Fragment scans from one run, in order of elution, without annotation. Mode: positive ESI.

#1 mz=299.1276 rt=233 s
{[152.059, 509]; [169.123, 360]; [190.078, 497]; [225.097, 603]; [247.902, 373]; [265.944, 391]; [271.076, 373]; [279.132, 410]; [280.148, 485]; [297.151, 1000]}

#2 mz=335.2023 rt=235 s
{[98.973, 882]; [111.020, 902]; [145.052, 863]; [167.033, 980]; [212.999, 882]; [281.940, 1000]; [296.094, 1000]; [319.122, 882]; [320.200, 882]; [333.146, 961]}

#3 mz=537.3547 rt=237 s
{[129.067, 423]; [133.088, 414]; [175.075, 622]; [243.110, 478]; [308.152, 469]; [332.096, 504]; [357.937, 495]; [437.247, 441]; [503.026, 576]; [535.297, 1000]}

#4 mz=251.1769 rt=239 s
{[82.098, 554]; [113.964, 660]; [150.068, 535]; [203.102, 660]; [209.159, 857]; [211.106, 179]; [217.157, 589]; [218.094, 965]; [233.106, 1000]; [233.152, 785]}

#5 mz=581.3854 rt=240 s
{[109.064, 887]; [131.046, 718]; [162.068, 718]; [195.066, 718]; [260.000, 775]; [385.120, 760]; [465.297, 704]; [524.331, 718]; [578.819, 859]; [579.334, 1000]}

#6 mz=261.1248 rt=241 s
{[91.066, 603]; [128.058, 762]; [145.071, 619]; [153.020, 603]; [187.117, 841]; [195.971, 841]; [201.161, 698]; [202.105, 667]; [219.094, 1000]; [219.206, 698]}

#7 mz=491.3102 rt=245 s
{[176.849, 605]; [177.108, 1000]; [208.104, 691]; [217.109, 630]; [293.146, 592]; [304.106, 679]; [351.195, 691]; [373.216, 741]; [485.747, 864]; [489.170, 667]}

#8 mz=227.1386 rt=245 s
{[98.932, 264]; [127.921, 622]; [155.108, 679]; [158.100, 622]; [173.129, 1000]; [180.071, 754]; [182.069, 754]; [185.083, 943]; [210.150, 585]; [225.105, 754]}

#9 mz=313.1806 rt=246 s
{[109.066, 573]; [121.030, 647]; [150.068, 525]; [190.090, 549]; [212.204, 1000]; [220.995, 549]; [225.106, 585]; [242.133, 634]; [251.159, 512]; [254.154, 512]}

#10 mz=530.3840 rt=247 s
{[76.885, 266]; [102.068, 262]; [111.076, 380]; [133.088, 1000]; [147.100, 594]; [177.111, 354]; [235.156, 354]; [265.140, 301]; [309.184, 262]; [323.836, 249]}

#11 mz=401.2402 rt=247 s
{[134.112, 1000]; [135.044, 841]; [163.076, 762]; [183.069, 777]; [261.114, 777]; [279.100, 825]; [304.092, 793]; [367.243, 841]; [368.934, 1000]; [385.214, 777]}

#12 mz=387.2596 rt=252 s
{[109.066, 746]; [111.083, 857]; [151.071, 810]; [189.104, 714]; [204.079, 714]; [209.044, 857]; [236.083, 714]; [291.136, 762]; [371.220, 730]; [384.874, 1000]}

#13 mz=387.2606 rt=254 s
{[175.078, 548]; [196.146, 619]; [235.127, 571]; [253.077, 667]; [325.858, 667]; [337.108, 714]; [340.988, 560]; [352.102, 560]; [369.133, 583]; [369.225, 1000]}

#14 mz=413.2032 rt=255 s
{[155.102, 1000]; [165.087, 806]; [179.002, 951]; [179.068, 726]; [361.234, 790]; [364.662, 758]; [369.194, 887]; [393.270, 839]; [395.249, 742]; [411.170, 968]}

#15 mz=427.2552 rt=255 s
{[141.039, 454]; [161.097, 412]; [195.102, 429]; [221.048, 370]; [252.175, 437]; [268.168, 378]; [320.136, 378]; [347.179, 445]; [425.210, 966]; [425.251, 1000]}

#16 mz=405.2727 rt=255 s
{[111.045, 227]; [125.138, 241]; [193.117, 218]; [227.125, 380]; [286.176, 255]; [288.186, 236]; [313.213, 236]; [387.241, 1000]; [387.281, 222]; [397.183, 231]}

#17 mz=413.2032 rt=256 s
{[154.105, 765]; [188.890, 592]; [312.973, 580]; [319.232, 543]; [330.198, 555]; [339.073, 605]; [396.247, 605]; [399.152, 605]; [411.290, 592]; [411.346, 1000]}

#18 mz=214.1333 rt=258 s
{[119.909, 614]; [151.098, 684]; [155.070, 667]; [155.107, 895]; [163.004, 842]; [166.027, 948]; [195.133, 719]; [196.135, 562]; [197.154, 1000]}

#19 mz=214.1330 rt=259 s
{[94.064, 875]; [100.894, 78]; [107.083, 844]; [111.041, 1000]; [125.986, 375]; [155.109, 484]; [196.077, 828]; [196.138, 813]; [197.959, 750]}

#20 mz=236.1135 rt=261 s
{[165.094, 877]; [171.103, 737]; [179.036, 702]; [182.157, 824]; [199.137, 702]; [203.105, 859]; [207.067, 1000]; [217.146, 859]; [218.020, 754]; [227.055, 719]}

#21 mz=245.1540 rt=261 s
{[97.101, 525]; [125.098, 485]; [140.076, 376]; [162.114, 495]; [171.100, 1000]; [183.131, 515]; [188.133, 495]; [197.123, 445]; [202.122, 435]; [226.068, 574]}

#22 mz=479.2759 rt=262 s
{[111.046, 680]; [144.078, 354]; [157.087, 753]; [201.111, 618]; [217.112, 522]; [261.101, 500]; [263.148, 601]; [265.175, 444]; [417.212, 742]; [433.210, 1000]}

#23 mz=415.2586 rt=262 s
{[135.121, 877]; [160.991, 842]; [166.086, 965]; [235.118, 842]; [264.113, 877]; [329.652, 1000]; [360.225, 825]; [374.182, 965]; [381.236, 825]; [396.235, 895]}

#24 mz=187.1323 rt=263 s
{[121.061, 981]; [132.046, 1000]; [143.084, 296]; [167.108, 870]; [171.090, 814]}

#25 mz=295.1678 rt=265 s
{[92.060, 236]; [160.135, 1000]; [160.209, 211]; [161.135, 203]; [177.087, 207]; [193.998, 231]; [203.068, 211]; [257.248, 318]; [278.216, 207]; [293.243, 393]}

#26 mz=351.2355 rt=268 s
{[91.057, 884]; [215.182, 827]; [218.175, 788]; [223.089, 827]; [262.944, 980]; [263.173, 808]; [324.144, 1000]; [349.194, 846]; [349.229, 866]; [349.672, 846]}

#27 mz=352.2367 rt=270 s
{[132.073, 732]; [135.001, 647]; [142.119, 577]; [180.130, 732]; [209.148, 634]; [286.119, 647]; [333.199, 619]; [350.182, 704]; [350.295, 1000]; [352.238, 732]}

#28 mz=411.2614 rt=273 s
{[143.111, 897]; [179.103, 897]; [240.168, 966]; [270.098, 724]; [281.048, 724]; [289.146, 724]; [316.086, 690]; [357.673, 1000]; [396.279, 776]; [409.218, 741]}

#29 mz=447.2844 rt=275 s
{[133.031, 578]; [221.141, 807]; [242.155, 614]; [367.167, 699]; [371.351, 578]; [402.891, 723]; [437.251, 663]; [438.233, 675]; [445.229, 1000]; [445.281, 626]}

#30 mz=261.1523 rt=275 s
{[149.034, 644]; [167.105, 661]; [197.993, 695]; [203.068, 1000]; [204.031, 915]; [213.042, 712]; [213.121, 746]; [223.110, 932]; [229.203, 627]; [259.117, 949]}

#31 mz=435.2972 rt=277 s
{[155.070, 738]; [209.076, 754]; [227.129, 853]; [245.143, 836]; [267.159, 935]; [288.007, 721]; [377.137, 754]; [419.255, 853]; [433.198, 984]; [433.250, 1000]}

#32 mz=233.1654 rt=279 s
{[98.009, 573]; [142.038, 437]; [163.004, 396]; [189.060, 531]; [191.127, 562]; [193.134, 344]; [200.130, 1000]; [217.110, 354]; [231.056, 427]; [231.132, 437]}

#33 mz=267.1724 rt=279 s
{[105.069, 750]; [111.078, 846]; [131.085, 750]; [135.084, 808]; [191.129, 923]; [200.000, 1000]; [247.126, 711]; [249.179, 711]; [251.197, 788]; [265.139, 731]}

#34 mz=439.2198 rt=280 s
{[126.051, 791]; [219.124, 866]; [278.240, 896]; [280.125, 716]; [284.858, 776]; [307.097, 791]; [333.224, 866]; [341.125, 672]; [349.240, 1000]; [437.213, 806]}

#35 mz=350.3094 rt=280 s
{[116.062, 804]; [159.022, 714]; [161.067, 857]; [167.110, 893]; [183.101, 857]; [235.188, 750]; [289.139, 750]; [293.163, 785]; [311.132, 1000]; [332.284, 732]}

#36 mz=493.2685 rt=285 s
{[166.951, 531]; [173.043, 568]; [177.114, 543]; [179.042, 568]; [199.120, 753]; [290.203, 580]; [313.203, 765]; [333.206, 629]; [491.275, 1000]; [491.320, 568]}

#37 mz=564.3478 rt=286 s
{[349.222, 458]; [371.151, 1000]; [372.154, 436]; [375.226, 430]; [456.151, 408]; [533.586, 408]; [553.322, 873]; [561.295, 711]; [561.834, 430]; [562.340, 472]}

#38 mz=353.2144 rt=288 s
{[112.079, 653]; [192.968, 611]; [195.139, 667]; [218.182, 625]; [225.052, 653]; [300.238, 555]; [307.087, 555]; [310.160, 514]; [351.218, 514]; [351.289, 1000]}

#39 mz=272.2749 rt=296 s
{[117.054, 67]; [132.907, 47]; [159.015, 52]; [177.010, 55]; [183.175, 83]; [224.238, 176]; [236.235, 198]; [237.235, 49]; [254.249, 1000]; [255.253, 438]}

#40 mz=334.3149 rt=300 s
{[146.978, 105]; [232.052, 109]; [242.102, 115]; [277.141, 145]; [298.274, 218]; [316.286, 1000]; [316.394, 117]; [316.773, 105]; [317.284, 139]; [332.173, 164]}

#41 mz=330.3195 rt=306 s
{[107.090, 402]; [164.941, 500]; [199.134, 473]; [263.112, 464]; [264.269, 393]; [293.208, 393]; [294.231, 464]; [294.280, 1000]; [295.280, 447]; [312.186, 491]}

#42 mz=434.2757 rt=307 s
{[107.086, 160]; [171.137, 1000]; [172.144, 338]; [179.108, 160]; [268.259, 195]; [337.693, 155]; [389.247, 178]; [395.186, 149]; [431.719, 152]; [432.268, 201]}

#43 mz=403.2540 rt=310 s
{[171.140, 976]; [177.108, 277]; [177.127, 337]; [238.023, 301]; [361.200, 289]; [383.166, 289]; [384.284, 325]; [401.217, 1000]; [401.276, 301]; [401.718, 572]}

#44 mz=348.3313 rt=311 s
{[135.934, 221]; [142.123, 217]; [193.145, 292]; [263.099, 229]; [292.247, 221]; [312.288, 450]; [330.297, 1000]; [331.298, 238]; [332.313, 246]; [339.183, 217]}

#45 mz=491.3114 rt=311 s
{[121.102, 328]; [147.098, 296]; [171.139, 815]; [172.143, 312]; [210.118, 307]; [362.662, 312]; [379.210, 408]; [401.198, 296]; [463.152, 302]; [489.269, 1000]}

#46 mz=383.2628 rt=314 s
{[137.064, 179]; [159.042, 137]; [228.074, 140]; [228.971, 140]; [275.201, 155]; [279.190, 167]; [324.187, 137]; [329.266, 149]; [381.151, 167]; [381.259, 1000]}

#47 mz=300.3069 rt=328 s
{[111.085, 212]; [119.155, 224]; [123.120, 197]; [155.114, 178]; [214.107, 201]; [257.246, 359]; [265.247, 170]; [282.279, 1000]; [283.287, 521]; [298.152, 201]}

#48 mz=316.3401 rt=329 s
{[105.036, 803]; [211.893, 869]; [214.069, 934]; [255.237, 803]; [257.158, 885]; [276.182, 803]; [280.758, 1000]; [290.152, 852]; [293.913, 983]; [306.752, 836]}

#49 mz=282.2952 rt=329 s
{[123.114, 672]; [154.058, 797]; [210.996, 844]; [215.200, 735]; [219.174, 1000]; [238.124, 719]; [252.274, 875]; [253.270, 813]; [264.275, 735]; [276.960, 703]}

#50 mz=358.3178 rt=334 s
{[132.002, 790]; [155.102, 661]; [201.153, 790]; [237.225, 629]; [257.094, 1000]; [267.185, 758]; [305.241, 645]; [323.252, 645]; [343.226, 693]; [356.195, 758]}

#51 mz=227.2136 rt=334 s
{[105.936, 282]; [119.087, 335]; [123.086, 383]; [151.039, 584]; [172.047, 295]; [187.122, 322]; [191.184, 1000]; [209.192, 335]; [211.176, 315]; [225.116, 309]}

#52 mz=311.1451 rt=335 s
{[117.095, 336]; [125.101, 378]; [142.941, 818]; [144.939, 405]; [156.144, 392]; [190.169, 343]; [261.179, 322]; [265.188, 343]; [293.211, 336]; [309.208, 1000]}

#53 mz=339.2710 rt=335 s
{[91.057, 151]; [187.116, 131]; [249.719, 146]; [259.128, 163]; [281.165, 169]; [299.168, 237]; [300.162, 154]; [315.747, 123]; [317.184, 197]; [337.106, 1000]}

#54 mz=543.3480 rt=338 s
{[133.083, 561]; [159.992, 610]; [173.108, 756]; [286.247, 658]; [361.271, 890]; [393.205, 622]; [399.232, 598]; [513.307, 586]; [529.360, 573]; [541.297, 1000]}

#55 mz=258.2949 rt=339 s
{[77.025, 979]; [112.066, 979]; [119.086, 830]; [121.109, 894]; [182.157, 958]; [203.181, 872]; [211.014, 979]; [221.211, 1000]; [240.264, 1000]; [256.301, 830]}

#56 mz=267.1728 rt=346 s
{[110.067, 824]; [121.106, 883]; [137.134, 804]; [148.099, 1000]; [177.074, 863]; [209.124, 804]; [209.162, 824]; [213.161, 981]; [245.177, 941]; [249.185, 961]}

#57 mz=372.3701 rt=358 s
{[129.096, 361]; [253.218, 782]; [254.222, 412]; [268.272, 403]; [281.246, 378]; [286.176, 487]; [306.309, 370]; [336.328, 983]; [370.292, 521]; [370.330, 1000]}

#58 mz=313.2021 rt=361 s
{[117.059, 515]; [126.892, 505]; [159.037, 557]; [164.188, 793]; [195.127, 526]; [261.227, 526]; [293.262, 526]; [298.308, 1000]; [311.177, 546]; [311.190, 474]}

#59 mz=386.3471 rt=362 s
{[99.132, 1000]; [104.082, 927]; [150.995, 585]; [185.051, 695]; [189.169, 646]; [225.144, 573]; [314.140, 537]; [355.699, 805]; [361.128, 549]; [368.323, 634]}

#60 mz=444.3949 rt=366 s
{[76.945, 738]; [119.894, 787]; [129.986, 853]; [141.091, 787]; [201.135, 853]; [308.039, 770]; [355.136, 770]; [357.149, 1000]; [416.691, 853]; [417.215, 902]}

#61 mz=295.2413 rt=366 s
{[107.086, 157]; [108.997, 147]; [160.133, 1000]; [161.136, 167]; [175.114, 184]; [219.212, 214]; [222.124, 151]; [229.112, 154]; [257.113, 157]; [268.263, 144]}

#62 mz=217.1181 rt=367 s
{[123.116, 104]; [140.939, 250]; [154.998, 1000]; [157.056, 958]; [163.149, 875]; [174.991, 500]; [181.100, 750]; [191.125, 813]; [205.080, 729]; [209.055, 479]}

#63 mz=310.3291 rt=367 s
{[165.025, 902]; [165.053, 922]; [166.044, 980]; [182.119, 804]; [193.153, 1000]; [195.138, 804]; [255.097, 784]; [255.991, 823]; [273.180, 862]; [292.305, 882]}

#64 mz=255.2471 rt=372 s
{[90.909, 419]; [97.105, 393]; [103.073, 393]; [122.116, 393]; [125.134, 444]; [139.112, 444]; [149.139, 1000]; [167.141, 752]; [177.164, 769]; [219.214, 461]}

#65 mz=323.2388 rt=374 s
{[122.057, 761]; [128.047, 686]; [155.109, 806]; [251.108, 911]; [252.210, 881]; [274.155, 746]; [281.162, 851]; [283.211, 761]; [321.240, 1000]; [321.273, 836]}

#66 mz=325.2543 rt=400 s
{[125.096, 729]; [129.902, 780]; [191.142, 848]; [217.128, 899]; [221.122, 848]; [237.922, 1000]; [244.134, 746]; [265.752, 848]; [278.176, 797]; [305.314, 763]}

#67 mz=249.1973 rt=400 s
{[99.866, 233]; [149.058, 284]; [151.044, 550]; [161.001, 817]; [204.178, 433]; [206.045, 533]; [209.087, 1000]; [228.098, 617]; [247.091, 383]}

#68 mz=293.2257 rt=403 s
{[87.081, 142]; [109.111, 130]; [149.026, 145]; [160.134, 1000]; [161.141, 125]; [171.096, 119]; [191.145, 142]; [209.122, 125]; [245.193, 125]; [277.217, 221]}

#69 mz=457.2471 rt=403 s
{[141.126, 682]; [155.097, 757]; [236.989, 742]; [289.214, 712]; [315.187, 666]; [351.218, 863]; [421.356, 666]; [432.259, 697]; [454.805, 682]; [455.314, 1000]}

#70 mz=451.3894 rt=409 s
{[115.039, 331]; [133.086, 1000]; [177.117, 692]; [195.121, 446]; [221.134, 509]; [255.236, 474]; [257.247, 514]; [283.177, 857]; [301.274, 320]; [407.348, 406]}

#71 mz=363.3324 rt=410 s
{[112.123, 305]; [113.133, 250]; [133.085, 605]; [151.094, 270]; [169.196, 355]; [195.123, 1000]; [212.783, 345]; [214.226, 325]; [281.245, 445]; [311.675, 260]}

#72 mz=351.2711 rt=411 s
{[123.118, 522]; [131.002, 466]; [136.133, 477]; [151.095, 557]; [162.088, 613]; [184.818, 500]; [309.202, 568]; [310.207, 477]; [310.247, 579]; [349.179, 1000]}

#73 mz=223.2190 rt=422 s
{[97.070, 217]; [121.102, 186]; [128.115, 226]; [135.116, 190]; [155.978, 204]; [167.056, 217]; [177.164, 221]; [181.054, 460]; [193.117, 243]; [205.195, 1000]}

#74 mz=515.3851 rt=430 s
{[133.088, 167]; [201.153, 183]; [267.161, 248]; [283.265, 190]; [287.154, 167]; [305.294, 173]; [455.310, 180]; [457.214, 167]; [471.239, 186]; [513.355, 1000]}

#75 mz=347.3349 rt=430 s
{[133.097, 705]; [151.096, 852]; [152.963, 508]; [218.173, 607]; [241.252, 951]; [268.159, 1000]; [328.187, 541]; [330.162, 721]; [345.154, 590]; [345.239, 574]}

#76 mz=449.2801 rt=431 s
{[255.231, 61]; [351.997, 40]; [365.331, 36]; [369.298, 1000]; [370.301, 203]; [371.300, 62]; [371.357, 34]; [378.703, 38]; [396.314, 38]; [447.297, 41]}

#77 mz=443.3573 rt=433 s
{[125.058, 525]; [226.146, 554]; [275.204, 594]; [311.299, 772]; [326.203, 505]; [335.739, 574]; [401.394, 485]; [423.912, 485]; [441.242, 475]; [441.325, 1000]}

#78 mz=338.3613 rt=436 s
{[97.105, 766]; [163.154, 733]; [187.152, 750]; [201.977, 750]; [212.206, 800]; [225.213, 800]; [303.305, 1000]; [304.317, 766]; [322.329, 867]; [336.285, 817]}

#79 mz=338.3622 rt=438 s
{[112.997, 762]; [125.096, 575]; [149.145, 575]; [151.147, 688]; [153.056, 600]; [211.149, 688]; [279.077, 600]; [293.170, 612]; [299.194, 1000]; [320.713, 600]}

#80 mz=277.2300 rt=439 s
{[117.065, 959]; [160.133, 938]; [201.009, 551]; [230.183, 408]; [237.198, 286]; [247.132, 1000]; [254.059, 857]; [255.135, 836]}

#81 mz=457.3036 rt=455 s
{[111.045, 306]; [161.066, 328]; [221.149, 311]; [283.262, 1000]; [284.274, 539]; [340.206, 295]; [345.194, 306]; [380.692, 322]; [418.835, 345]; [441.354, 300]}

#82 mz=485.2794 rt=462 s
{[92.921, 335]; [195.133, 291]; [235.274, 278]; [402.782, 272]; [440.105, 297]; [443.305, 272]; [467.785, 405]; [482.422, 278]; [482.795, 310]; [483.376, 1000]}

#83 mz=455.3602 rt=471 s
{[112.087, 849]; [134.107, 1000]; [137.096, 906]; [338.923, 755]; [352.356, 792]; [413.221, 849]; [421.376, 755]; [439.312, 792]; [452.198, 830]; [453.337, 924]}

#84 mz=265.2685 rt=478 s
{[121.032, 402]; [130.916, 69]; [135.115, 529]; [163.149, 333]; [176.117, 230]; [195.099, 322]; [231.141, 724]; [247.242, 1000]; [248.253, 230]; [249.141, 425]}

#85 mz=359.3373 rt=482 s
{[137.136, 226]; [165.179, 218]; [167.177, 205]; [249.253, 239]; [267.272, 594]; [268.277, 393]; [321.251, 214]; [324.186, 184]; [341.303, 1000]; [342.308, 252]}

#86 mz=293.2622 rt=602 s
{[111.933, 91]; [160.045, 80]; [160.134, 1000]; [160.156, 89]; [161.147, 80]; [204.021, 96]; [211.103, 89]; [219.079, 111]; [253.111, 89]; [269.074, 80]}

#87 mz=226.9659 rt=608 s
{[109.104, 1000]; [111.086, 1000]; [116.954, 811]; [143.962, 698]; [153.051, 736]; [184.985, 623]; [211.153, 906]}

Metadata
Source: Homo sapiens
Mass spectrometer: maXis
Preparation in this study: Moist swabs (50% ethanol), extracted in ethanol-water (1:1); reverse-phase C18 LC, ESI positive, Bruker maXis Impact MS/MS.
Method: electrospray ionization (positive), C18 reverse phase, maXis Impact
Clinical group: healthy
Extract: ethanol-water (1:1)
Material: skin swab
Data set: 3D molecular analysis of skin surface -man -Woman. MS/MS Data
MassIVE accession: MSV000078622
